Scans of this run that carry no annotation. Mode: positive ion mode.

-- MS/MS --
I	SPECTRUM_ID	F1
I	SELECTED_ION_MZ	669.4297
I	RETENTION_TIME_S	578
[115.081, 1567]
[132.106, 3459]
[157.086, 2081]
[178.125, 1567]
[183.102, 1730]
[200.126, 1892]
[203.129, 2649]
[229.139, 3188]
[230.143, 2351]
[233.173, 2676]
[242.853, 1730]
[261.166, 2351]
[329.256, 1703]
[334.135, 1946]
[397.235, 1972]
[525.352, 1838]
[547.474, 1567]
[669.425, 9999]

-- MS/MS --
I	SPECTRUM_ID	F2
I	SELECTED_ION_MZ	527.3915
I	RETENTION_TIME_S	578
[139.037, 1193]
[174.130, 1128]
[184.887, 1605]
[189.174, 1106]
[190.905, 1323]
[191.129, 1496]
[203.152, 1236]
[223.116, 1214]
[259.146, 1106]
[259.248, 1214]
[300.175, 1778]
[327.277, 1236]
[333.191, 1279]
[381.330, 1171]
[389.028, 1171]
[450.917, 1454]
[501.837, 1301]
[527.391, 9999]

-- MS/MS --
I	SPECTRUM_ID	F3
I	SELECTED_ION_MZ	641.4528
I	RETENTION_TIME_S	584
[106.064, 1492]
[133.087, 1307]
[161.105, 1178]
[165.090, 1178]
[171.064, 1418]
[205.125, 1215]
[262.144, 3149]
[262.179, 1234]
[280.155, 3628]
[322.167, 1418]
[335.195, 3039]
[408.270, 1418]
[477.320, 9999]
[532.269, 1326]
[581.427, 1731]
[639.403, 1455]
[639.440, 1271]
[641.443, 2412]

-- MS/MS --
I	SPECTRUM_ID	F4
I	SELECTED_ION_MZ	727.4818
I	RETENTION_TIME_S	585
[362.215, 205]
[589.512, 278]
[685.433, 9999]
[686.435, 4685]
[687.439, 1465]
[688.445, 265]
[727.481, 397]

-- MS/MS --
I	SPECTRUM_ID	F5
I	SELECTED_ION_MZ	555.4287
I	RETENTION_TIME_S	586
[180.943, 1351]
[181.120, 1764]
[190.120, 2232]
[209.135, 1295]
[234.113, 3283]
[236.128, 9999]
[237.137, 1914]
[239.091, 1876]
[254.141, 1388]
[255.141, 2927]
[303.155, 2571]
[366.258, 1726]
[386.238, 1369]
[391.283, 6396]
[392.285, 4089]
[446.282, 1295]
[483.382, 1426]
[552.320, 2101]

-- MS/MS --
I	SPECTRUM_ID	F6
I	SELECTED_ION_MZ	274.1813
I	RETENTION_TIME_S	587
[84.083, 1318]
[100.074, 1023]
[101.098, 807]
[119.075, 846]
[139.096, 1023]
[146.056, 1299]
[147.069, 1417]
[148.070, 2165]
[149.071, 964]
[172.078, 787]
[174.058, 1083]
[175.063, 9999]
[176.068, 984]
[188.072, 3110]
[189.081, 964]
[202.082, 1771]
[208.075, 1043]
[274.182, 6576]

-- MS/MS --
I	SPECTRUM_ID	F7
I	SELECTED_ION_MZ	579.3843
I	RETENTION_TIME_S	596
[95.033, 1246]
[135.004, 1102]
[156.068, 1022]
[159.828, 1070]
[163.145, 862]
[238.124, 1150]
[260.735, 1134]
[299.231, 991]
[320.102, 958]
[361.823, 911]
[409.161, 1054]
[410.186, 991]
[441.251, 1086]
[467.261, 1470]
[478.311, 958]
[523.381, 1086]
[577.375, 1916]
[579.384, 9999]

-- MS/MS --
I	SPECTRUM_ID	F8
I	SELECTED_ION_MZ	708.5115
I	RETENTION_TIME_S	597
[164.004, 2981]
[165.159, 2063]
[179.070, 1863]
[184.067, 1920]
[280.259, 1977]
[495.272, 4785]
[496.270, 2178]
[551.332, 9540]
[552.337, 4355]
[564.511, 3066]
[597.480, 1920]
[607.390, 9999]
[608.393, 2922]
[663.454, 9511]
[663.522, 2178]
[664.451, 8139]
[665.462, 8080]
[669.446, 2263]

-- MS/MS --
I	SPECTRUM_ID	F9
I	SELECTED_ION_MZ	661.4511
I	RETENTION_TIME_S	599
[99.083, 1222]
[192.894, 1061]
[206.142, 1286]
[317.395, 964]
[388.205, 997]
[408.248, 1029]
[438.296, 964]
[446.247, 997]
[465.336, 1141]
[523.476, 1977]
[532.723, 1302]
[536.934, 1238]
[607.393, 1961]
[608.390, 1029]
[658.431, 1189]
[658.518, 1238]
[659.459, 9999]
[661.453, 5014]

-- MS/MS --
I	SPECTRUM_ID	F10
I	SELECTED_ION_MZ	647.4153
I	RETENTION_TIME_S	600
[135.010, 1062]
[208.100, 1062]
[227.119, 1007]
[235.133, 2215]
[237.143, 1062]
[263.124, 2069]
[283.147, 1190]
[306.184, 1227]
[309.928, 1117]
[315.150, 1062]
[335.987, 1245]
[403.251, 1117]
[572.584, 1007]
[587.391, 1831]
[588.395, 1721]
[632.448, 1080]
[645.493, 5019]
[647.421, 9999]

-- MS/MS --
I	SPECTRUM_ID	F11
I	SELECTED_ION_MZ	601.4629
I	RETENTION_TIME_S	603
[133.096, 750]
[167.135, 658]
[177.118, 812]
[184.981, 637]
[216.921, 637]
[220.174, 596]
[223.160, 668]
[269.807, 627]
[281.100, 627]
[313.198, 617]
[341.394, 668]
[347.189, 637]
[425.333, 627]
[434.302, 709]
[462.224, 648]
[529.346, 688]
[532.360, 699]
[601.465, 9999]

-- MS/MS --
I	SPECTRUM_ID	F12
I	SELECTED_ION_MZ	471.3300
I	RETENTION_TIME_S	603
[139.071, 1520]
[164.919, 1134]
[227.098, 862]
[243.218, 1066]
[259.729, 726]
[269.138, 544]
[285.101, 726]
[320.875, 1020]
[351.171, 1111]
[392.312, 862]
[401.333, 1428]
[427.299, 1043]
[429.299, 839]
[468.463, 839]
[469.148, 929]
[469.324, 1134]
[469.384, 4829]
[471.331, 9999]

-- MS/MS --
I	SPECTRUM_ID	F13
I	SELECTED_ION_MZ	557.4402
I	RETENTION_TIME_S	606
[80.948, 660]
[161.095, 697]
[221.986, 611]
[285.812, 807]
[332.723, 587]
[345.159, 611]
[347.008, 587]
[373.203, 697]
[388.053, 831]
[422.902, 758]
[498.463, 587]
[503.331, 758]
[514.362, 587]
[554.390, 795]
[555.387, 599]
[555.429, 709]
[555.440, 660]
[557.438, 9999]

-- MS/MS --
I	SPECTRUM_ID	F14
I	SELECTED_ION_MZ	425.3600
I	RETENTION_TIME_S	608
[104.108, 572]
[121.068, 759]
[123.115, 689]
[157.101, 292]
[184.881, 608]
[266.085, 748]
[273.767, 456]
[277.155, 292]
[299.115, 409]
[324.321, 432]
[328.325, 444]
[346.227, 420]
[371.166, 608]
[379.415, 619]
[421.105, 350]
[423.245, 280]
[425.362, 9999]

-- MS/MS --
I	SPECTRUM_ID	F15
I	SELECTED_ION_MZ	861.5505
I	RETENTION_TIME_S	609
[314.170, 1039]
[415.175, 6454]
[416.178, 2441]
[471.237, 3298]
[473.240, 1285]
[527.301, 9999]
[528.300, 4089]
[529.298, 1070]
[563.230, 910]
[581.244, 4475]
[619.283, 1210]
[620.294, 974]
[637.296, 1317]
[638.306, 1231]
[675.358, 1178]
[731.402, 1103]
[732.399, 985]
[861.547, 2195]

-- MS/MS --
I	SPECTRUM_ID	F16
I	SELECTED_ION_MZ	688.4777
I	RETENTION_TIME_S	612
[121.106, 1340]
[164.004, 1420]
[177.121, 1246]
[239.234, 1372]
[251.093, 1183]
[308.147, 1955]
[523.465, 1734]
[545.457, 1703]
[547.471, 1750]
[549.488, 9433]
[550.495, 4211]
[551.503, 6074]
[552.511, 1688]
[628.463, 1151]
[685.439, 2272]
[685.515, 1545]
[686.456, 5424]
[688.479, 9999]

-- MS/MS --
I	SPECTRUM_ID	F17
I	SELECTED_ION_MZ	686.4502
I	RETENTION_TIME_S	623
[87.044, 1201]
[120.960, 992]
[157.105, 1131]
[215.147, 964]
[233.165, 1620]
[267.178, 1019]
[285.816, 1103]
[287.202, 1033]
[481.324, 1033]
[509.826, 978]
[549.487, 9999]
[550.491, 1787]
[645.363, 1159]
[646.374, 1033]
[682.582, 1257]
[683.497, 2514]
[684.506, 1047]
[686.454, 6659]

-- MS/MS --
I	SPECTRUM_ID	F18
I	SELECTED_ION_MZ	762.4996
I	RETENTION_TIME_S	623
[117.085, 1305]
[179.984, 1413]
[184.073, 5585]
[185.991, 2304]
[203.126, 1326]
[273.148, 1283]
[284.128, 1348]
[322.968, 1283]
[436.956, 1305]
[443.450, 1500]
[480.229, 1261]
[494.657, 1283]
[506.272, 1500]
[578.612, 1283]
[583.913, 1522]
[624.484, 1348]
[760.480, 1957]
[762.496, 9999]

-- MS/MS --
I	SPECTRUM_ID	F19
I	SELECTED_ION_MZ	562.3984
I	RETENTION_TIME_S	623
[251.049, 1950]
[251.081, 1503]
[282.277, 5673]
[299.302, 2444]
[307.108, 7016]
[310.308, 5942]
[363.172, 9999]
[364.173, 3857]
[419.231, 6323]
[420.227, 2063]
[475.303, 2534]
[476.298, 2197]
[516.329, 2355]
[559.383, 3340]
[559.516, 4909]
[560.388, 2780]
[560.508, 5649]
[560.663, 1614]

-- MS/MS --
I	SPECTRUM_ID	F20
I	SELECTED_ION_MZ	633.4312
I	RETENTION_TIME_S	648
[116.055, 2051]
[158.960, 1859]
[191.181, 2179]
[204.892, 1859]
[212.094, 2019]
[218.923, 1827]
[226.951, 2147]
[295.920, 1763]
[296.108, 2019]
[319.264, 1859]
[353.059, 2147]
[359.068, 2019]
[409.191, 1859]
[430.916, 2051]
[521.309, 1922]
[522.332, 3174]
[631.405, 5512]
[633.438, 9999]

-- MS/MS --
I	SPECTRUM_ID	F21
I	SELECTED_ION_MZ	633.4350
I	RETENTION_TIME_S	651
[162.050, 1804]
[163.059, 1993]
[195.079, 1836]
[226.954, 1867]
[241.058, 1867]
[354.312, 1867]
[355.083, 1993]
[367.815, 2405]
[460.837, 1804]
[495.813, 2531]
[508.360, 2468]
[521.308, 3322]
[522.314, 2025]
[523.330, 2912]
[539.259, 1836]
[573.494, 2025]
[631.417, 1993]
[633.436, 9999]

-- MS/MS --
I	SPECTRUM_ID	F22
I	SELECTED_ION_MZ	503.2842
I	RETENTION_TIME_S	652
[138.964, 1604]
[158.967, 2320]
[175.037, 1948]
[189.092, 1948]
[230.982, 1576]
[251.044, 1548]
[253.871, 1891]
[293.204, 1518]
[332.738, 1518]
[338.953, 1518]
[371.169, 1576]
[445.342, 1691]
[457.282, 4011]
[459.289, 1805]
[501.343, 1576]
[501.388, 1948]
[501.435, 2522]
[503.281, 9999]

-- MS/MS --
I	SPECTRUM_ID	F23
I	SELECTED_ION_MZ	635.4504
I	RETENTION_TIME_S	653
[120.009, 763]
[162.054, 689]
[174.047, 742]
[176.067, 795]
[184.096, 753]
[190.910, 774]
[226.948, 912]
[236.031, 795]
[403.727, 679]
[411.211, 806]
[474.672, 944]
[521.306, 848]
[523.325, 732]
[524.331, 1177]
[632.434, 965]
[633.435, 4050]
[633.505, 859]
[635.450, 9999]

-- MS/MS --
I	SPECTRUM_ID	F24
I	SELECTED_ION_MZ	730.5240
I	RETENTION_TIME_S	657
[118.084, 762]
[165.014, 775]
[176.067, 1029]
[226.954, 801]
[233.175, 788]
[235.158, 851]
[237.116, 864]
[268.816, 788]
[328.812, 839]
[353.254, 839]
[358.278, 902]
[396.823, 801]
[435.020, 813]
[586.488, 839]
[616.394, 762]
[727.456, 788]
[728.510, 1550]
[730.521, 9999]

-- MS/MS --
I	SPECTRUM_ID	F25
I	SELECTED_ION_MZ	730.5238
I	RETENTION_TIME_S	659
[133.085, 1250]
[157.116, 1311]
[206.138, 1271]
[214.161, 1451]
[279.079, 2137]
[311.229, 1673]
[561.331, 1593]
[582.366, 1311]
[609.393, 1271]
[616.386, 1774]
[621.365, 1290]
[623.351, 1271]
[673.465, 1432]
[685.438, 1492]
[686.448, 1733]
[687.450, 1330]
[728.493, 2519]
[730.524, 9999]

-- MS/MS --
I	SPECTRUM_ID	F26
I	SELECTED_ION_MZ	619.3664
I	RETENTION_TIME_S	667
[90.935, 2239]
[90.977, 2575]
[117.100, 2331]
[158.965, 1993]
[174.170, 2025]
[175.030, 3405]
[176.037, 2270]
[176.066, 2086]
[436.957, 2055]
[468.692, 1963]
[559.517, 3313]
[573.364, 1932]
[575.394, 1932]
[597.296, 1963]
[615.578, 2208]
[615.621, 2147]
[616.582, 5214]
[619.367, 9999]

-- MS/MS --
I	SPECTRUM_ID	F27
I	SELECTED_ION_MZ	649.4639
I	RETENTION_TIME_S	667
[173.130, 505]
[191.093, 434]
[191.126, 512]
[195.064, 648]
[213.076, 1193]
[214.078, 486]
[230.071, 441]
[286.148, 525]
[410.123, 447]
[477.311, 447]
[535.316, 901]
[537.335, 1964]
[538.346, 564]
[589.452, 738]
[646.435, 654]
[646.910, 518]
[647.449, 2824]
[649.463, 9999]

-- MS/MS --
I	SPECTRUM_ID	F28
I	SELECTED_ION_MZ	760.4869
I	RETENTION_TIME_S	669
[88.049, 1399]
[157.122, 3476]
[158.963, 1255]
[184.084, 1399]
[206.134, 1461]
[213.074, 2140]
[346.263, 1357]
[355.936, 1338]
[390.962, 1235]
[401.050, 1564]
[481.263, 1482]
[708.453, 1482]
[718.385, 1338]
[721.368, 1317]
[723.698, 1235]
[739.512, 1317]
[757.007, 1852]
[760.487, 9999]

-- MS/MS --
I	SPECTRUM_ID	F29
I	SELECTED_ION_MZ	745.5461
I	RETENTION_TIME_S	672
[164.011, 1448]
[233.175, 1390]
[308.148, 2153]
[349.929, 1562]
[578.527, 1904]
[630.403, 1314]
[632.413, 1982]
[684.524, 2895]
[685.531, 1314]
[687.546, 1429]
[688.508, 1581]
[689.524, 1372]
[701.432, 2934]
[703.447, 1904]
[736.567, 1314]
[742.522, 1638]
[743.554, 1772]
[745.542, 9999]

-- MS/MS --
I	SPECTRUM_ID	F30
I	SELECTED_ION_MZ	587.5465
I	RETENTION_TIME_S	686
[80.951, 924]
[90.977, 660]
[107.971, 876]
[157.120, 756]
[158.964, 864]
[175.036, 864]
[176.074, 864]
[177.070, 648]
[193.043, 708]
[215.981, 708]
[227.957, 660]
[234.024, 828]
[337.957, 816]
[410.121, 648]
[453.206, 768]
[459.329, 840]
[566.373, 660]
[587.548, 9999]

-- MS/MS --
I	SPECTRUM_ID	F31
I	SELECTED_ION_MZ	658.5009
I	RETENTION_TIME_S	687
[87.046, 227]
[161.057, 355]
[216.928, 274]
[225.079, 749]
[285.007, 254]
[322.119, 231]
[432.246, 334]
[434.252, 548]
[438.750, 237]
[489.330, 244]
[544.356, 659]
[546.376, 2147]
[547.379, 1307]
[547.442, 234]
[548.377, 241]
[639.899, 247]
[656.486, 692]
[658.502, 9999]

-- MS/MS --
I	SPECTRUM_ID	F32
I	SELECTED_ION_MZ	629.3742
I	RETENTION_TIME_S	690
[84.965, 936]
[90.979, 1615]
[158.968, 1451]
[159.967, 923]
[175.035, 828]
[176.035, 814]
[176.066, 773]
[264.121, 773]
[302.228, 679]
[312.036, 855]
[364.984, 828]
[366.090, 923]
[396.098, 773]
[625.907, 855]
[627.342, 909]
[627.466, 705]
[627.526, 732]
[629.371, 9999]

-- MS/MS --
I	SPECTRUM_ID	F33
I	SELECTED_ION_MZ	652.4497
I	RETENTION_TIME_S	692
[133.087, 1449]
[136.106, 1449]
[190.133, 1981]
[264.123, 2295]
[283.138, 1643]
[310.839, 1715]
[337.984, 1522]
[439.211, 2198]
[440.208, 1883]
[495.268, 9999]
[496.267, 4155]
[544.352, 1763]
[551.335, 4638]
[551.402, 1883]
[552.338, 3574]
[607.395, 3574]
[608.391, 2680]
[649.417, 1932]

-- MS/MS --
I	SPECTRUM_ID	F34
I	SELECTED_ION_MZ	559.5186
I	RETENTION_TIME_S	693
[153.051, 994]
[158.969, 2846]
[162.052, 1473]
[181.123, 1043]
[216.925, 1027]
[216.969, 976]
[217.936, 894]
[218.922, 976]
[229.161, 1092]
[281.235, 1374]
[286.988, 911]
[364.405, 1059]
[503.305, 1126]
[515.316, 2815]
[531.781, 1076]
[536.356, 1076]
[557.456, 1043]
[559.518, 9999]

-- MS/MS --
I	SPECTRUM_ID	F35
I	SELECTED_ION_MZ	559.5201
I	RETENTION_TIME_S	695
[80.948, 1269]
[162.046, 1109]
[169.054, 1020]
[176.066, 1145]
[199.065, 966]
[220.964, 930]
[226.953, 1860]
[258.110, 1037]
[270.230, 1001]
[389.340, 1001]
[394.471, 1180]
[450.282, 1145]
[461.265, 1001]
[515.327, 1377]
[518.339, 1074]
[520.264, 1074]
[557.546, 1001]
[559.518, 9999]

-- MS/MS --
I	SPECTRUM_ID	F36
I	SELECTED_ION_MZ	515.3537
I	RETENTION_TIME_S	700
[127.964, 1198]
[158.957, 1337]
[176.065, 1612]
[250.106, 1267]
[256.293, 945]
[257.255, 1290]
[283.255, 968]
[344.222, 968]
[411.263, 1060]
[411.291, 1267]
[454.988, 898]
[469.332, 1175]
[470.381, 922]
[472.323, 1083]
[479.431, 1037]
[513.400, 1728]
[513.487, 1313]
[515.359, 9999]

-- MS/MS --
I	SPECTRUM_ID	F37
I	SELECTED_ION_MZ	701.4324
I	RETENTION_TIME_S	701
[114.145, 1764]
[157.126, 1322]
[177.089, 1252]
[186.119, 1577]
[204.049, 1230]
[260.162, 1091]
[312.057, 1137]
[363.168, 1137]
[462.337, 1368]
[467.205, 1067]
[525.345, 1577]
[553.413, 1484]
[675.457, 1857]
[698.453, 1717]
[698.958, 1391]
[699.430, 1391]
[699.585, 1252]
[701.434, 9999]

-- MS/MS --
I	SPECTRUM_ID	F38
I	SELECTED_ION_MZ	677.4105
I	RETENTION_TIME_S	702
[149.064, 847]
[172.973, 942]
[175.035, 961]
[314.996, 866]
[332.902, 829]
[337.232, 904]
[379.401, 1130]
[399.124, 1092]
[441.024, 904]
[466.325, 998]
[475.444, 1149]
[488.322, 847]
[498.376, 923]
[511.258, 1130]
[606.481, 866]
[675.323, 847]
[675.452, 1864]
[677.415, 9999]

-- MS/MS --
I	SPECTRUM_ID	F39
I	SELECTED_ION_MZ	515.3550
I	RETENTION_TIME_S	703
[122.067, 505]
[199.097, 470]
[203.165, 498]
[255.170, 498]
[256.260, 848]
[283.262, 449]
[287.877, 470]
[307.148, 463]
[345.258, 512]
[411.269, 652]
[429.814, 470]
[444.418, 449]
[469.314, 904]
[470.320, 1339]
[471.078, 477]
[473.265, 673]
[513.414, 1444]
[515.357, 9999]

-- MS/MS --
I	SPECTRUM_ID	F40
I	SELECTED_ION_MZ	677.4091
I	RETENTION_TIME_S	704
[87.044, 1240]
[152.117, 911]
[157.130, 1047]
[163.111, 1047]
[247.156, 1124]
[253.209, 950]
[265.171, 1221]
[301.216, 1085]
[337.658, 892]
[383.141, 911]
[529.749, 872]
[553.214, 872]
[563.383, 950]
[573.383, 1085]
[597.446, 930]
[632.410, 911]
[675.445, 1066]
[677.410, 9999]

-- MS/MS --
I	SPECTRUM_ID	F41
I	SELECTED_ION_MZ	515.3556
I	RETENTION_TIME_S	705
[175.034, 1237]
[201.157, 994]
[278.783, 588]
[336.805, 973]
[345.119, 751]
[355.226, 629]
[361.212, 771]
[362.990, 912]
[401.207, 994]
[426.808, 690]
[469.324, 852]
[471.314, 730]
[512.376, 527]
[513.417, 1116]
[513.484, 1075]
[515.358, 9999]

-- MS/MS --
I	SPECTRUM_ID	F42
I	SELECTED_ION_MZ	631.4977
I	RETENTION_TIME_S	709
[158.963, 827]
[210.055, 866]
[226.951, 1719]
[253.159, 892]
[418.256, 1798]
[457.307, 906]
[474.315, 9501]
[474.404, 971]
[475.316, 2152]
[497.803, 1023]
[530.236, 945]
[530.376, 9999]
[531.378, 2126]
[586.439, 7480]
[587.444, 4672]
[588.446, 1351]
[628.801, 1666]
[629.418, 1640]

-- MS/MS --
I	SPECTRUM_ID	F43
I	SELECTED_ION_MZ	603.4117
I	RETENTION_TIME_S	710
[90.913, 4025]
[117.090, 4697]
[130.159, 4497]
[136.072, 3691]
[175.031, 3891]
[179.007, 3623]
[254.984, 3623]
[272.972, 3488]
[463.517, 3691]
[474.310, 5434]
[475.317, 4899]
[516.940, 3691]
[530.375, 6308]
[531.455, 3623]
[599.647, 3891]
[601.410, 5165]
[601.477, 4362]
[603.411, 9999]

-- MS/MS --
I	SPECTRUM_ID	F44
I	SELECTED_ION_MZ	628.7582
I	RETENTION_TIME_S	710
[86.098, 1263]
[186.126, 1173]
[209.134, 1317]
[265.965, 1029]
[275.137, 993]
[291.223, 1246]
[369.261, 1101]
[391.900, 1227]
[428.081, 993]
[474.310, 2455]
[495.905, 1173]
[515.945, 1155]
[518.359, 1173]
[530.374, 3681]
[531.377, 1191]
[586.437, 9999]
[587.447, 2292]
[628.765, 1119]

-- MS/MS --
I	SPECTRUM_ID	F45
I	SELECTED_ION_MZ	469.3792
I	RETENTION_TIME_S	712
[90.975, 2300]
[137.175, 3584]
[172.135, 3208]
[176.078, 3530]
[184.888, 2406]
[227.176, 2834]
[247.109, 3261]
[287.172, 7699]
[344.277, 2673]
[389.946, 3423]
[393.207, 2459]
[400.211, 2619]
[419.202, 2246]
[422.976, 2566]
[425.319, 2566]
[466.517, 2406]
[466.547, 2406]
[469.385, 9999]

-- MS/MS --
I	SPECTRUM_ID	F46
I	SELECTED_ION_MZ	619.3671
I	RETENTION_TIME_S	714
[158.963, 2088]
[162.998, 1276]
[176.067, 2112]
[186.912, 1438]
[188.167, 1531]
[218.914, 1207]
[237.297, 1507]
[281.291, 1717]
[330.010, 1623]
[415.264, 1438]
[423.283, 1207]
[531.875, 1230]
[553.721, 1507]
[573.876, 1461]
[616.576, 3132]
[617.395, 3620]
[617.602, 1787]
[619.369, 9999]

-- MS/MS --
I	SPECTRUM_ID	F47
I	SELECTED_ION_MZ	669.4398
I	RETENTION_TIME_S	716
[97.105, 1355]
[175.953, 1355]
[176.067, 1310]
[181.950, 1422]
[184.887, 1400]
[226.954, 3318]
[247.175, 1355]
[311.294, 3003]
[430.297, 1400]
[465.222, 1332]
[475.318, 1286]
[475.361, 1310]
[631.385, 1332]
[646.434, 1489]
[666.424, 1355]
[667.395, 1670]
[667.677, 1332]
[669.445, 9999]

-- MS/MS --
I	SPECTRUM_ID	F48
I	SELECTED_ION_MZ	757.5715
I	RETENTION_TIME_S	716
[157.121, 1525]
[167.982, 1876]
[175.033, 1557]
[184.074, 921]
[191.145, 921]
[226.949, 2043]
[233.175, 1022]
[242.284, 1089]
[243.284, 1089]
[328.235, 1005]
[342.770, 954]
[456.987, 938]
[539.864, 1122]
[600.259, 1206]
[608.425, 1089]
[645.450, 1005]
[755.474, 988]
[757.571, 9999]

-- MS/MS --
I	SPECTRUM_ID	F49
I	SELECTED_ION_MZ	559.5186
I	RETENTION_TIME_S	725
[188.063, 3098]
[216.927, 2039]
[226.951, 2236]
[244.104, 2078]
[252.966, 1921]
[293.126, 2039]
[299.147, 1961]
[329.255, 2471]
[334.165, 2000]
[362.884, 2391]
[403.372, 2078]
[414.293, 2628]
[428.037, 2746]
[463.166, 2391]
[472.198, 1883]
[479.662, 2039]
[556.442, 2353]
[559.517, 9999]

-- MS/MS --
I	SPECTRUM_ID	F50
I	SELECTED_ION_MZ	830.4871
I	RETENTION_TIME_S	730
[121.927, 2079]
[200.117, 1806]
[239.089, 2018]
[272.016, 1687]
[355.066, 3193]
[371.043, 1777]
[382.083, 1747]
[420.008, 1898]
[551.075, 1777]
[634.995, 2048]
[644.655, 1867]
[760.488, 2651]
[761.495, 2289]
[762.499, 9999]
[762.559, 1747]
[763.504, 2079]
[764.518, 1656]
[828.062, 1656]

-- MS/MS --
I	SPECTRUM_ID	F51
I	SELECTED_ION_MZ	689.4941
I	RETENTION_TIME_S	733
[95.092, 1069]
[109.100, 1041]
[139.114, 918]
[158.967, 959]
[216.923, 1192]
[218.916, 863]
[226.951, 1288]
[287.148, 904]
[465.242, 986]
[483.023, 918]
[549.491, 4028]
[550.486, 2602]
[577.372, 904]
[578.366, 1767]
[686.439, 1684]
[687.445, 1301]
[687.541, 1014]
[689.492, 9999]

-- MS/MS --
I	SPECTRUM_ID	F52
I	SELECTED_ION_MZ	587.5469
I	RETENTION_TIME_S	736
[113.868, 1151]
[117.096, 1020]
[132.862, 1003]
[158.962, 1250]
[161.132, 1069]
[175.036, 888]
[216.926, 2171]
[226.949, 1578]
[315.097, 1003]
[319.136, 904]
[383.086, 1003]
[383.997, 904]
[403.271, 1053]
[417.486, 904]
[530.206, 987]
[547.320, 1020]
[585.438, 1266]
[587.545, 9999]

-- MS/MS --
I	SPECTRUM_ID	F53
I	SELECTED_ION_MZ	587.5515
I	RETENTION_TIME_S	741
[158.964, 1588]
[162.049, 1789]
[162.074, 1343]
[177.071, 1343]
[216.923, 2394]
[256.135, 1365]
[282.882, 1252]
[289.098, 1276]
[299.309, 1208]
[318.936, 1544]
[319.170, 1454]
[347.206, 1208]
[459.319, 1276]
[519.367, 1208]
[545.368, 1789]
[584.883, 1477]
[585.534, 1521]
[587.550, 9999]

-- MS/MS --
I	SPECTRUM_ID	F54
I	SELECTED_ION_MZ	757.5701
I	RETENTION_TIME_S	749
[158.970, 1234]
[167.982, 1611]
[185.160, 1401]
[194.020, 1130]
[216.921, 1213]
[226.950, 3703]
[284.906, 1150]
[294.004, 1401]
[298.032, 1276]
[326.943, 1150]
[352.936, 1171]
[403.271, 1213]
[479.195, 1568]
[640.976, 1171]
[675.719, 1297]
[691.488, 1882]
[691.524, 1193]
[757.568, 9999]

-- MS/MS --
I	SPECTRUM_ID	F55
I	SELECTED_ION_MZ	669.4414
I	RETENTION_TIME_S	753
[108.990, 1210]
[143.105, 878]
[158.964, 2435]
[175.134, 1150]
[176.064, 1119]
[219.170, 1044]
[226.953, 2466]
[245.089, 938]
[247.050, 1104]
[269.864, 1119]
[312.300, 1044]
[362.921, 938]
[398.920, 908]
[431.990, 923]
[493.306, 998]
[667.087, 1467]
[667.570, 908]
[669.438, 9999]

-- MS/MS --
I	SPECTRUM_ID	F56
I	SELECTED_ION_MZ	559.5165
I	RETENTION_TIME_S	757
[80.957, 1011]
[90.983, 1363]
[107.965, 965]
[135.023, 934]
[158.969, 1363]
[162.058, 980]
[162.078, 995]
[200.964, 1087]
[218.919, 1056]
[226.952, 3247]
[286.990, 918]
[302.017, 1026]
[303.196, 1011]
[371.239, 918]
[411.254, 857]
[515.322, 1593]
[515.412, 1271]
[559.516, 9999]

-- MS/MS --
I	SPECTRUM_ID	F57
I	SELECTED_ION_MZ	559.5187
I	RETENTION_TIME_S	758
[80.951, 1411]
[90.981, 1339]
[158.966, 2607]
[182.892, 1555]
[183.059, 1244]
[206.898, 1363]
[216.922, 1650]
[226.951, 1459]
[227.955, 1268]
[281.301, 1244]
[282.268, 1363]
[298.033, 1291]
[362.932, 1316]
[443.200, 1411]
[457.271, 2320]
[515.327, 2057]
[557.444, 2225]
[559.517, 9999]

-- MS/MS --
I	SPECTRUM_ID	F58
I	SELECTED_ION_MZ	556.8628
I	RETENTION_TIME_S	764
[158.963, 3244]
[176.068, 3244]
[204.961, 3723]
[211.123, 3086]
[216.923, 4521]
[218.918, 3669]
[226.215, 3244]
[226.956, 3723]
[286.079, 3403]
[295.178, 3564]
[301.214, 9999]
[337.922, 3510]
[352.891, 5956]
[398.984, 3352]
[490.987, 3618]
[554.352, 3137]
[554.999, 4787]
[555.327, 3086]

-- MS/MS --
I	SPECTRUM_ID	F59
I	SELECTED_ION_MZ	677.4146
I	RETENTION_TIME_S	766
[107.965, 1555]
[162.043, 1483]
[179.990, 1411]
[200.954, 1459]
[254.283, 1220]
[340.291, 1339]
[340.933, 1316]
[385.188, 1603]
[459.256, 1937]
[474.915, 1339]
[537.405, 1291]
[538.406, 2296]
[539.390, 1411]
[610.988, 1244]
[631.406, 1388]
[635.328, 1220]
[675.452, 1459]
[677.410, 9999]

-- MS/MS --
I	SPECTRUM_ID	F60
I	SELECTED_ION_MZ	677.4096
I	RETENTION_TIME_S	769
[214.128, 1158]
[242.277, 980]
[295.140, 998]
[423.732, 927]
[442.130, 945]
[482.534, 1034]
[485.539, 927]
[537.389, 3940]
[539.388, 1034]
[540.399, 980]
[607.395, 980]
[631.395, 2478]
[632.429, 980]
[633.394, 927]
[661.588, 1212]
[674.546, 962]
[675.068, 927]
[677.409, 9999]

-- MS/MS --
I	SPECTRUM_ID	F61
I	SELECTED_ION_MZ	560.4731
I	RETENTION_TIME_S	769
[106.001, 8355]
[134.130, 6027]
[135.122, 5753]
[145.019, 8081]
[163.153, 8629]
[220.056, 6301]
[236.137, 8218]
[316.118, 7260]
[347.149, 7123]
[353.141, 6849]
[399.285, 8629]
[404.254, 6438]
[457.283, 9999]
[493.231, 8218]
[516.327, 5890]
[516.383, 6301]
[516.419, 5890]
[550.908, 5890]

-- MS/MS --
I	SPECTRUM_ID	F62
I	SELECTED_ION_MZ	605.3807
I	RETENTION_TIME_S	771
[191.180, 1070]
[370.966, 956]
[373.843, 822]
[383.873, 1070]
[387.206, 803]
[397.257, 937]
[403.183, 746]
[439.253, 975]
[443.321, 1013]
[482.525, 1033]
[537.393, 9999]
[537.481, 1070]
[538.399, 1625]
[539.397, 2180]
[557.599, 1300]
[602.470, 746]
[603.407, 6078]
[605.390, 1300]

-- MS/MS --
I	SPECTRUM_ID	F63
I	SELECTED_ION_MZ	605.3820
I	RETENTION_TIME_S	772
[83.088, 1168]
[215.118, 1025]
[227.011, 1066]
[239.113, 963]
[268.152, 1147]
[279.144, 1045]
[328.328, 963]
[489.287, 1271]
[534.013, 984]
[537.396, 9999]
[538.397, 4692]
[538.479, 1004]
[539.401, 1066]
[540.410, 1209]
[557.305, 1045]
[600.862, 1291]
[602.550, 1147]
[603.404, 7480]

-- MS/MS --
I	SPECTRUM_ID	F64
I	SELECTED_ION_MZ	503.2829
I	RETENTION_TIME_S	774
[134.025, 1091]
[162.053, 1111]
[175.036, 1428]
[176.066, 2202]
[250.877, 972]
[313.198, 1071]
[334.961, 1071]
[371.164, 1171]
[376.216, 1052]
[399.238, 2658]
[457.284, 1369]
[457.378, 1507]
[458.286, 1449]
[485.321, 1012]
[500.532, 1250]
[501.302, 1091]
[501.345, 972]
[503.282, 9999]

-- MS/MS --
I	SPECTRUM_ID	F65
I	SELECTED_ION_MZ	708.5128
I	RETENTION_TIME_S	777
[164.006, 3217]
[192.120, 1426]
[216.922, 1755]
[351.180, 1865]
[495.267, 4863]
[496.268, 2798]
[497.269, 1426]
[549.485, 1737]
[551.333, 6323]
[552.336, 4589]
[607.394, 9999]
[608.398, 3418]
[663.460, 7734]
[664.458, 5209]
[665.462, 1664]
[669.448, 2267]
[706.449, 1572]
[708.517, 2267]

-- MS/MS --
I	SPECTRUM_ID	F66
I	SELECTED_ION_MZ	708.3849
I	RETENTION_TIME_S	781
[163.982, 795]
[186.091, 445]
[439.121, 1297]
[495.178, 5556]
[496.181, 1954]
[549.385, 667]
[551.229, 8388]
[552.235, 3108]
[553.236, 1366]
[607.283, 9999]
[608.287, 4660]
[609.292, 1658]
[663.334, 9203]
[663.426, 498]
[664.340, 5039]
[665.340, 853]
[666.333, 508]
[708.380, 630]

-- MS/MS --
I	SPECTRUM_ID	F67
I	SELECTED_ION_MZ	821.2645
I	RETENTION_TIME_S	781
[155.094, 612]
[157.055, 612]
[158.071, 641]
[158.088, 1056]
[215.115, 839]
[226.904, 948]
[480.010, 583]
[488.742, 583]
[680.343, 632]
[685.310, 9999]
[686.126, 612]
[686.315, 3869]
[686.385, 583]
[686.424, 878]
[687.313, 1165]
[705.326, 572]
[818.507, 592]
[819.501, 563]

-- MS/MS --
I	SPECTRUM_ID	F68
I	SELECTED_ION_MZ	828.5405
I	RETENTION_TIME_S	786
[124.089, 1783]
[124.107, 1240]
[140.087, 1570]
[165.112, 1299]
[166.097, 9999]
[167.101, 1996]
[167.151, 1260]
[324.009, 1047]
[415.211, 1124]
[417.170, 1143]
[454.864, 1260]
[525.494, 1143]
[607.396, 1240]
[701.419, 1085]
[760.494, 2248]
[761.487, 1085]
[762.505, 4941]
[763.509, 1821]

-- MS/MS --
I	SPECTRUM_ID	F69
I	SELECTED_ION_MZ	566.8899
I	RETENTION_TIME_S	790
[52.991, 1571]
[72.899, 1210]
[90.980, 1380]
[158.966, 4502]
[160.971, 1380]
[162.048, 1040]
[162.070, 1401]
[226.045, 1125]
[226.873, 1274]
[226.952, 9999]
[235.131, 1040]
[294.936, 1146]
[412.276, 1167]
[424.208, 1083]
[464.172, 1083]
[504.433, 1083]
[563.838, 1083]
[565.350, 1019]

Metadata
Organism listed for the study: Homo sapiens
Acquired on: maXis
Study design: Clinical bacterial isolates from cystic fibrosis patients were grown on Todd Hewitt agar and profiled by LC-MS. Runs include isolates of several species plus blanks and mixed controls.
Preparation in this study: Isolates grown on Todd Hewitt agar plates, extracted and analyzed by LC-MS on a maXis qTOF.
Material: clinical isolate from cystic fibrosis patient
Medium: Todd Hewitt agar
Dataset: CF Strains Todd Hewitt Agar
Keywords: Cystic fibrosis, bacterial isolates
